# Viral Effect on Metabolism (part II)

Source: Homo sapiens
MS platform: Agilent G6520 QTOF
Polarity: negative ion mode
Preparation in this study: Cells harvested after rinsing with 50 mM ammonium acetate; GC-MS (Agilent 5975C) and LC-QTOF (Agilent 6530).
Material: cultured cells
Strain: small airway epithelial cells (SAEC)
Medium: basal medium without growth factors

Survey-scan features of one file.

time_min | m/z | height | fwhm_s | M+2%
26.68 | 474.277 | 1.3e3 | 5 | -
26.70 | 195.035 | 1.3e3 | 47 | -
26.70 | 361.190 | 1.2e3 | 38 | -
26.70 | 563.350 | 1.2e3 | 8 | -
26.70 | 287.045 | 1.0e3 | 40 | -
26.71 | 477.324 | 1.7e3 | 7 | -
26.71 | 420.259 | 1.2e3 | 11 | -
26.71 | 272.033 | 1.1e3 | 35 | -
26.73 | 419.267 | 1.9e3 | 8 | -
26.73 | 502.341 | 1.3e3 | 16 | -
26.73 | 446.272 | 1.2e3 | 16 | -
26.73 | 130.995 | 1.1e3 | 7 | -
26.75 | 423.276 | 2.6e3 | 47 | -
26.75 | 451.308 | 1.6e3 | 45 | -
26.75 | 116.998 | 1.3e3 | 17 | -
26.76 | 515.284 | 1.3e3 | 35 | -
26.76 | 513.277 | 1.2e3 | 7 | -
26.76 | 564.340 | 1.1e3 | 19 | -
26.76 | 801.458 | 1.0e3 | 13 | -
26.78 | 755.457 | 2.4e3 | 88 | -
26.78 | 600.376 | 1.8e3 | 48 | -
26.78 | 297.205 | 1.4e3 | 15 | -
26.78 | 650.416 | 1.3e3 | 49 | -
26.78 | 294.890 | 1.3e3 | 10 | -
26.78 | 783.441 | 1.1e3 | 58 | -
26.78 | 548.292 | 1.1e3 | 39 | -
26.78 | 307.016 | 1.1e3 | 6 | -
26.78 | 194.060 | 1.0e3 | 19 | -
26.80 | 420.263 | 1.7e3 | 29 | -
26.80 | 134.975 | 1.7e3 | 15 | -
26.80 | 389.266 | 1.6e3 | 20 | -
26.80 | 627.365 | 1.4e3 | 22 | -
26.80 | 375.185 | 1.3e3 | 11 | -
26.80 | 699.424 | 1.0e3 | 20 | -
26.81 | 364.238 | 3.0e3 | 49 | -
26.81 | 472.250 | 1.2e3 | 9 | -
26.81 | 758.422 | 1.0e3 | 31 | -
26.81 | 647.361 | 1.0e3 | 14 | -
26.83 | 592.332 | 2.4e3 | 70 | -
26.83 | 419.274 | 2.3e3 | 22 | -
26.83 | 625.395 | 1.8e3 | 35 | -
26.83 | 438.963 | 1.7e3 | 9 | -
26.83 | 392.247 | 1.6e3 | 13 | -
26.83 | 621.355 | 1.5e3 | 12 | -
26.83 | 571.246 | 1.3e3 | 34 | -
26.83 | 491.294 | 1.3e3 | 30 | -
26.83 | 756.457 | 1.3e3 | 65 | -
26.85 | 624.405 | 2.1e3 | 51 | -
26.85 | 610.349 | 2.0e3 | 28 | -
26.85 | 287.220 | 1.9e3 | 27 | -
26.85 | 617.365 | 1.5e3 | 28 | -
26.85 | 278.154 | 1.4e3 | 57 | -
26.85 | 495.289 | 1.4e3 | 17 | -
26.85 | 500.276 | 1.1e3 | 6 | -
26.86 | 565.323 | 2.5e3 | 55 | -
26.86 | 418.253 | 1.9e3 | 111 | -
26.86 | 490.305 | 1.7e3 | 62 | -
26.86 | 773.467 | 1.6e3 | 48 | -
26.86 | 511.290 | 1.6e3 | 4 | -
26.86 | 611.345 | 1.4e3 | 23 | -
26.86 | 345.085 | 1.3e3 | 24 | -
26.86 | 513.284 | 1.2e3 | 5 | -
26.86 | 539.307 | 1.1e3 | 22 | -
26.86 | 470.255 | 1.1e3 | 20 | -
26.86 | 211.067 | 1.1e3 | 6 | -
26.88 | 445.286 | 2.2e3 | 39 | -
26.88 | 406.248 | 1.7e3 | 69 | -
26.88 | 365.111 | 1.6e3 | 21 | -
26.88 | 517.281 | 1.4e3 | 7 | -
26.88 | 431.275 | 1.4e3 | 16 | -
26.88 | 334.144 | 1.4e3 | 204 | -
26.88 | 341.030 | 1.1e3 | 43 | -
26.88 | 574.311 | 9.9e2 | 54 | -
26.90 | 391.250 | 2.8e3 | 51 | -
26.90 | 487.284 | 2.7e3 | 55 | -
26.90 | 347.212 | 2.6e3 | 44 | -
26.90 | 499.282 | 2.1e3 | 18 | -
26.90 | 1120.246 | 1.9e3 | 11 | -
26.90 | 236.178 | 1.8e3 | 33 | -
26.90 | 369.103 | 1.4e3 | 71 | -
26.90 | 492.323 | 1.3e3 | 40 | -
26.90 | 593.336 | 1.3e3 | 20 | -
26.90 | 699.428 | 1.3e3 | 29 | -
26.90 | 430.250 | 1.2e3 | 6 | -
26.91 | 475.302 | 2.7e3 | 63 | -
26.91 | 286.049 | 2.2e3 | 88 | -
26.91 | 291.102 | 2.1e3 | 101 | -
26.91 | 1120.135 | 2.0e3 | 11 | -
26.91 | 1120.024 | 1.9e3 | 11 | -
26.91 | 254.023 | 1.9e3 | 96 | -
26.91 | 301.236 | 1.8e3 | 31 | -
26.91 | 462.297 | 1.7e3 | 11 | -
26.91 | 232.179 | 1.7e3 | 45 | -
26.91 | 775.434 | 1.6e3 | 45 | -
26.91 | 564.344 | 1.6e3 | 103 | -
26.91 | 227.203 | 1.5e3 | 19 | -
26.91 | 603.347 | 1.4e3 | 46 | -
26.91 | 563.354 | 1.4e3 | 47 | -
26.91 | 1088.412 | 1.1e3 | 10 | -
26.91 | 643.359 | 1.0e3 | 6 | -
26.91 | 488.963 | 1.0e3 | 8 | -
26.91 | 626.380 | 1.0e3 | 9 | -
26.93 | 497.283 | 2.2e3 | 17 | -
26.93 | 304.171 | 2.2e3 | 92 | -
26.93 | 477.327 | 2.2e3 | 32 | -
26.93 | 436.280 | 1.9e3 | 42 | -
26.93 | 262.078 | 1.7e3 | 18 | -
26.93 | 261.128 | 1.7e3 | 89 | -
26.93 | 757.427 | 1.5e3 | 58 | -
26.93 | 392.241 | 1.5e3 | 50 | -
26.93 | 217.103 | 1.2e3 | 41 | -
26.93 | 168.967 | 1.0e3 | 4 | -
26.95 | 430.972 | 3.0e3 | 12 | -
26.95 | 494.968 | 2.4e3 | 10 | -
26.95 | 566.315 | 1.9e3 | 52 | -
26.95 | 199.171 | 1.7e3 | 17 | -
26.95 | 1120.355 | 1.6e3 | 11 | -
26.95 | 538.328 | 1.5e3 | 36 | -
26.95 | 664.339 | 1.4e3 | 15 | -
26.95 | 478.312 | 1.3e3 | 49 | -
26.95 | 359.201 | 1.1e3 | 40 | -
26.95 | 567.298 | 1.0e3 | 17 | -
26.95 | 590.342 | 1.0e3 | 44 | -
26.96 | 448.268 | 2.8e3 | 90 | -
26.96 | 544.965 | 2.8e3 | 8 | -
26.96 | 489.288 | 2.7e3 | 67 | -
26.96 | 419.279 | 2.2e3 | 8 | -
26.96 | 460.306 | 2.0e3 | 66 | -
26.96 | 263.042 | 1.6e3 | 18 | -
26.96 | 601.354 | 1.5e3 | 27 | -
26.96 | 517.287 | 1.5e3 | 26 | -
26.96 | 235.111 | 1.3e3 | 40 | -
26.96 | 286.099 | 1.2e3 | 22 | -
26.96 | 537.332 | 1.2e3 | 29 | -
26.96 | 257.926 | 1.1e3 | 45 | -
26.96 | 299.216 | 1.0e3 | 6 | -
26.96 | 456.265 | 1.0e3 | 8 | -
26.96 | 254.143 | 1.0e3 | 9 | -
26.96 | 455.275 | 9.9e2 | 21 | -
26.96 | 294.982 | 9.8e2 | 30 | -
26.98 | 480.970 | 2.1e3 | 11 | -
26.98 | 415.279 | 2.1e3 | 48 | -
26.98 | 530.966 | 1.8e3 | 11 | -
26.98 | 584.335 | 1.6e3 | 42 | -
26.98 | 513.289 | 1.3e3 | 11 | -
26.98 | 511.284 | 1.3e3 | 8 | -
26.98 | 634.379 | 1.0e3 | 22 | -
27.00 | 192.070 | 2.1e3 | 208 | -
27.00 | 635.364 | 1.8e3 | 48 | -
27.00 | 663.343 | 1.6e3 | 40 | -
27.00 | 134.974 | 1.6e3 | 16 | -
27.00 | 429.266 | 1.2e3 | 30 | -
27.00 | 430.252 | 1.2e3 | 12 | -
27.00 | 488.298 | 1.2e3 | 8 | -
27.00 | 619.338 | 1.0e3 | 21 | -
27.01 | 132.998 | 2.2e3 | 53 | -
27.01 | 514.297 | 1.5e3 | 25 | -
27.01 | 485.268 | 1.5e3 | 24 | -
27.01 | 621.359 | 1.4e3 | 10 | -
27.01 | 488.290 | 1.3e3 | 22 | -
27.01 | 511.294 | 1.2e3 | 7 | -
27.01 | 337.231 | 1.2e3 | 44 | -
27.01 | 287.045 | 1.2e3 | 13 | -
27.01 | 279.232 | 1.2e3 | 12 | -
27.01 | 580.963 | 1.1e3 | 34 | -
27.01 | 539.315 | 1.0e3 | 31 | -
27.03 | 404.232 | 1.8e3 | 73 | -
27.03 | 610.350 | 1.6e3 | 35 | -
27.03 | 437.271 | 1.4e3 | 12 | -
27.03 | 500.659 | 1.1e3 | 10 | -
27.05 | 241.217 | 2.1e3 | 114 | -
27.05 | 263.104 | 1.5e3 | 8 | -
27.05 | 361.194 | 1.4e3 | 8 | -
27.05 | 464.288 | 1.3e3 | 15 | -
27.05 | 401.283 | 1.1e3 | 11 | -
27.05 | 269.248 | 1.1e3 | 29 | -
27.06 | 297.202 | 1.3e3 | 8 | -
27.06 | 665.340 | 1.3e3 | 37 | -
27.06 | 268.155 | 1.2e3 | 20 | -
27.08 | 297.154 | 2.7e3 | 10 | -
27.08 | 220.066 | 2.0e3 | 50 | -
27.08 | 345.086 | 1.8e3 | 8 | -
27.08 | 311.169 | 1.8e3 | 21 | -
27.08 | 474.274 | 1.7e3 | 6 | -
27.08 | 446.278 | 1.6e3 | 29 | -
27.08 | 389.271 | 1.1e3 | 12 | -
27.08 | 325.185 | 1.1e3 | 29 | -
27.08 | 377.189 | 1.1e3 | 41 | -
27.10 | 321.208 | 3.0e3 | 8 | -
27.10 | 307.012 | 1.5e3 | 10 | -
27.10 | 178.985 | 1.4e3 | 118 | -
27.10 | 122.970 | 1.0e3 | 27 | -
27.10 | 157.032 | 9.9e2 | 40 | -
27.11 | 262.075 | 2.1e3 | 17 | -
27.11 | 457.277 | 1.5e3 | 12 | -
27.11 | 176.983 | 1.0e3 | 8 | -
27.13 | 350.111 | 1.4e3 | 79 | -
27.13 | 617.357 | 1.1e3 | 23 | -
27.13 | 145.033 | 9.8e2 | 47 | -
27.15 | 318.146 | 1.6e3 | 11 | -
27.15 | 470.256 | 1.5e3 | 23 | -
27.15 | 621.352 | 1.3e3 | 33 | -
27.15 | 491.292 | 1.2e3 | 12 | -
27.15 | 483.270 | 1.1e3 | 13 | -
27.15 | 215.036 | 1.0e3 | 39 | -
27.16 | 471.266 | 1.3e3 | 23 | -
27.16 | 176.928 | 1.2e3 | 6 | -
27.16 | 375.186 | 1.0e3 | 18 | -
27.16 | 513.284 | 1.0e3 | 23 | -
27.16 | 967.531 | 1.0e3 | 15 | -
27.16 | 276.048 | 9.9e2 | 20 | -
27.18 | 446.271 | 1.3e3 | 27 | -
27.18 | 194.981 | 1.3e3 | 56 | -
27.18 | 248.051 | 1.3e3 | 5 | -
27.18 | 306.078 | 1.1e3 | 40 | -
27.18 | 356.998 | 1.0e3 | 11 | -
27.20 | 432.265 | 2.9e3 | 148 | -
27.20 | 211.063 | 1.2e3 | 15 | -
27.21 | 474.280 | 1.5e3 | 33 | -
27.23 | 625.391 | 1.7e3 | 40 | -
27.23 | 255.023 | 1.7e3 | 102 | -
27.23 | 650.403 | 9.8e2 | 18 | -
27.25 | 117.000 | 1.5e3 | 206 | -
27.25 | 637.366 | 1.1e3 | 6 | -
27.25 | 757.439 | 1.0e3 | 14 | -
27.26 | 414.253 | 2.8e3 | 129 | -
27.26 | 168.967 | 1.1e3 | 21 | -
27.28 | 271.080 | 2.5e3 | 107 | -
27.28 | 263.102 | 1.4e3 | 24 | -
27.28 | 388.133 | 1.3e3 | 92 | -
27.28 | 460.298 | 1.2e3 | 11 | -
27.28 | 311.174 | 1.1e3 | 9 | -
27.30 | 365.109 | 2.1e3 | 432 | -
27.31 | 345.088 | 2.1e3 | 124 | -
27.31 | 195.036 | 1.7e3 | 77 | -
27.31 | 307.014 | 1.7e3 | 12 | -
27.31 | 593.333 | 1.1e3 | 16 | -
27.33 | 262.077 | 1.9e3 | 27 | -
27.33 | 419.260 | 1.4e3 | 22 | -
27.33 | 383.120 | 1.3e3 | 44 | -
27.33 | 637.351 | 1.0e3 | 8 | -
27.35 | 352.095 | 1.1e3 | 25 | -
27.35 | 176.931 | 1.0e3 | 46 | -
27.35 | 423.094 | 1.0e3 | 32 | -
27.35 | 538.325 | 1.0e3 | 60 | -
27.36 | 445.289 | 1.5e3 | 10 | -
27.38 | 383.122 | 1.3e3 | 10 | -
27.40 | 266.152 | 1.1e3 | 17 | -
27.41 | 225.076 | 1.6e3 | 17 | -
27.41 | 261.058 | 1.5e3 | 58 | -
27.41 | 397.137 | 1.1e3 | 19 | -
27.41 | 494.972 | 9.8e2 | 8 | -
27.43 | 268.157 | 1.4e3 | 21 | -
27.43 | 419.267 | 1.4e3 | 9 | -
27.43 | 145.034 | 1.3e3 | 16 | -
27.45 | 444.252 | 1.1e3 | 9 | -
27.45 | 495.273 | 1.0e3 | 15 | -
27.45 | 287.225 | 9.9e2 | 12 | -
27.48 | 233.925 | 2.0e3 | 40 | -
27.48 | 450.311 | 1.5e3 | 11 | -
27.48 | 352.856 | 1.1e3 | 64 | -
27.48 | 470.251 | 1.1e3 | 16 | -
27.48 | 289.123 | 1.0e3 | 11 | -
27.48 | 287.047 | 1.0e3 | 26 | -
27.50 | 171.103 | 1.2e3 | 89 | -
27.50 | 610.354 | 1.1e3 | 10 | -
27.51 | 210.923 | 1.4e3 | 6 | -
27.53 | 361.190 | 1.3e3 | 27 | -
27.53 | 621.356 | 1.1e3 | 81 | -
27.56 | 248.053 | 1.3e3 | 13 | -
27.58 | 383.122 | 1.5e3 | 45 | -
27.60 | 210.919 | 2.0e3 | 12 | -
27.60 | 263.105 | 1.4e3 | 17 | -
27.61 | 391.246 | 2.0e3 | 15 | -
27.61 | 430.248 | 1.3e3 | 57 | -
27.61 | 480.970 | 1.1e3 | 109 | -
27.61 | 356.995 | 1.1e3 | 37 | -
27.61 | 392.238 | 1.1e3 | 10 | -
27.63 | 211.064 | 1.5e3 | 69 | -
27.63 | 428.266 | 1.0e3 | 50 | -
27.65 | 475.300 | 1.9e3 | 103 | -
27.65 | 293.175 | 1.2e3 | 16 | -
27.65 | 276.050 | 1.0e3 | 16 | -
27.68 | 325.185 | 1.2e3 | 35 | -
27.73 | 365.235 | 1.6e3 | 11 | -
27.73 | 489.287 | 1.5e3 | 7 | -
27.73 | 450.309 | 1.3e3 | 14 | -
27.73 | 419.255 | 1.1e3 | 17 | -
27.73 | 134.974 | 1.0e3 | 28 | -
27.73 | 176.982 | 9.9e2 | 9 | -
27.76 | 237.091 | 1.1e3 | 81 | -
27.76 | 497.270 | 1.0e3 | 9 | -
27.78 | 132.997 | 2.3e3 | 233 | -
27.78 | 233.924 | 1.7e3 | 35 | -
27.78 | 460.296 | 1.1e3 | 21 | -
27.78 | 501.264 | 9.9e2 | 6 | -
27.80 | 255.025 | 1.5e3 | 10 | -
27.80 | 397.141 | 1.1e3 | 21 | -
27.83 | 287.045 | 1.2e3 | 46 | -
27.85 | 337.234 | 1.6e3 | 87 | -
27.85 | 145.033 | 1.0e3 | 19 | -
27.88 | 391.243 | 1.7e3 | 33 | -
27.90 | 420.251 | 1.2e3 | 45 | -
27.91 | 489.295 | 1.4e3 | 17 | -
27.91 | 583.337 | 1.4e3 | 14 | -
27.93 | 293.178 | 1.4e3 | 16 | -
27.93 | 460.302 | 1.0e3 | 23 | -
27.95 | 286.912 | 2.2e3 | 108 | -
27.95 | 186.973 | 1.8e3 | 15 | -
27.95 | 326.020 | 1.0e3 | 23 | -
27.96 | 450.305 | 1.2e3 | 7 | -
27.96 | 397.140 | 1.1e3 | 10 | -
27.96 | 236.174 | 1.1e3 | 28 | -
27.96 | 402.995 | 1.0e3 | 39 | -
27.98 | 262.075 | 1.8e3 | 185 | -
27.98 | 166.027 | 1.2e3 | 6 | -
28.00 | 195.038 | 1.5e3 | 14 | -
28.00 | 383.118 | 1.2e3 | 39 | -
28.00 | 350.111 | 9.8e2 | 34 | -
28.01 | 235.111 | 1.1e3 | 73 | -
28.03 | 286.047 | 1.7e3 | 136 | -
28.03 | 316.063 | 1.1e3 | 41 | -
28.05 | 225.078 | 1.8e3 | 40 | -
28.05 | 404.232 | 1.3e3 | 91 | -
28.06 | 210.922 | 1.6e3 | 35 | -
28.10 | 307.012 | 1.9e3 | 83 | -
28.11 | 269.247 | 1.0e3 | 56 | -
28.13 | 191.020 | 2.4e3 | 111 | -
28.13 | 215.037 | 1.4e3 | 85 | -
28.13 | 214.917 | 1.2e3 | 7 | -
28.15 | 423.097 | 1.0e3 | 19 | -
28.15 | 176.932 | 1.0e3 | 9 | -
28.16 | 352.090 | 1.1e3 | 45 | -
28.20 | 415.268 | 1.1e3 | 13 | -
28.20 | 460.296 | 9.8e2 | 21 | -
28.21 | 248.050 | 1.4e3 | 31 | -
28.23 | 344.997 | 2.0e3 | 24 | -
28.23 | 565.321 | 1.3e3 | 13 | -
28.23 | 288.910 | 1.2e3 | 41 | -
28.25 | 489.296 | 1.3e3 | 22 | -
28.25 | 347.211 | 1.1e3 | 52 | -
28.28 | 225.080 | 1.9e3 | 4 | -
28.28 | 318.148 | 1.5e3 | 74 | -
28.28 | 134.974 | 1.0e3 | 102 | -
28.30 | 234.922 | 1.2e3 | 6 | -
28.31 | 233.925 | 1.4e3 | 26 | -
28.33 | 255.025 | 1.7e3 | 56 | -
28.33 | 234.049 | 1.2e3 | 47 | -
28.35 | 261.127 | 1.2e3 | 19 | -
28.36 | 225.077 | 1.8e3 | 11 | -
28.36 | 408.281 | 1.6e3 | 18 | -
28.36 | 194.981 | 1.1e3 | 16 | -
28.38 | 268.155 | 1.1e3 | 62 | -
28.38 | 402.994 | 1.0e3 | 34 | -
28.38 | 369.101 | 1.0e3 | 11 | -
28.40 | 194.938 | 2.0e3 | 29 | -
28.41 | 341.029 | 1.7e3 | 100 | -
28.41 | 145.033 | 1.0e3 | 28 | -
28.43 | 210.921 | 1.9e3 | 15 | -
28.43 | 592.330 | 1.3e3 | 65 | -
28.43 | 365.240 | 1.2e3 | 5 | -
28.43 | 366.053 | 1.2e3 | 37 | -
28.43 | 565.329 | 1.1e3 | 31 | -
28.45 | 263.101 | 1.2e3 | 26 | -
28.45 | 119.136 | 1.2e3 | 24 | -
28.45 | 446.272 | 1.1e3 | 25 | -
28.45 | 419.255 | 9.9e2 | 9 | -
28.46 | 248.050 | 1.4e3 | 43 | -
28.48 | 609.355 | 1.7e3 | 36 | -
28.50 | 388.130 | 1.1e3 | 15 | -
28.53 | 254.021 | 1.5e3 | 35 | -
28.53 | 391.242 | 1.4e3 | 52 | -
28.53 | 117.001 | 1.2e3 | 19 | -
28.55 | 271.080 | 2.3e3 | 31 | -
28.55 | 423.094 | 1.1e3 | 133 | -
28.56 | 352.037 | 2.0e3 | 117 | -
28.58 | 599.372 | 1.1e3 | 6 | -
28.60 | 408.278 | 1.4e3 | 58 | -
28.60 | 372.112 | 9.8e2 | 10 | -
28.61 | 276.049 | 1.2e3 | 43 | -
28.61 | 350.109 | 1.2e3 | 28 | -
28.61 | 369.101 | 1.1e3 | 75 | -
28.63 | 369.095 | 1.1e3 | 7 | -
28.65 | 194.937 | 2.0e3 | 28 | -
28.65 | 344.993 | 1.9e3 | 16 | -
28.65 | 210.925 | 1.8e3 | 35 | -
28.66 | 383.121 | 1.2e3 | 22 | -
28.68 | 156.949 | 2.1e3 | 119 | -
28.70 | 237.091 | 1.3e3 | 66 | -
28.70 | 234.924 | 1.2e3 | 63 | -
28.70 | 417.266 | 1.2e3 | 41 | -
28.70 | 352.092 | 1.1e3 | 6 | -
28.70 | 397.137 | 1.0e3 | 83 | -
28.71 | 344.997 | 1.9e3 | 28 | -
28.71 | 233.924 | 1.5e3 | 76 | -
28.71 | 608.381 | 1.3e3 | 97 | -
28.73 | 327.016 | 2.3e3 | 439 | -
28.73 | 261.125 | 1.2e3 | 31 | -
28.73 | 599.376 | 1.0e3 | 43 | -
28.75 | 418.251 | 1.4e3 | 63 | -
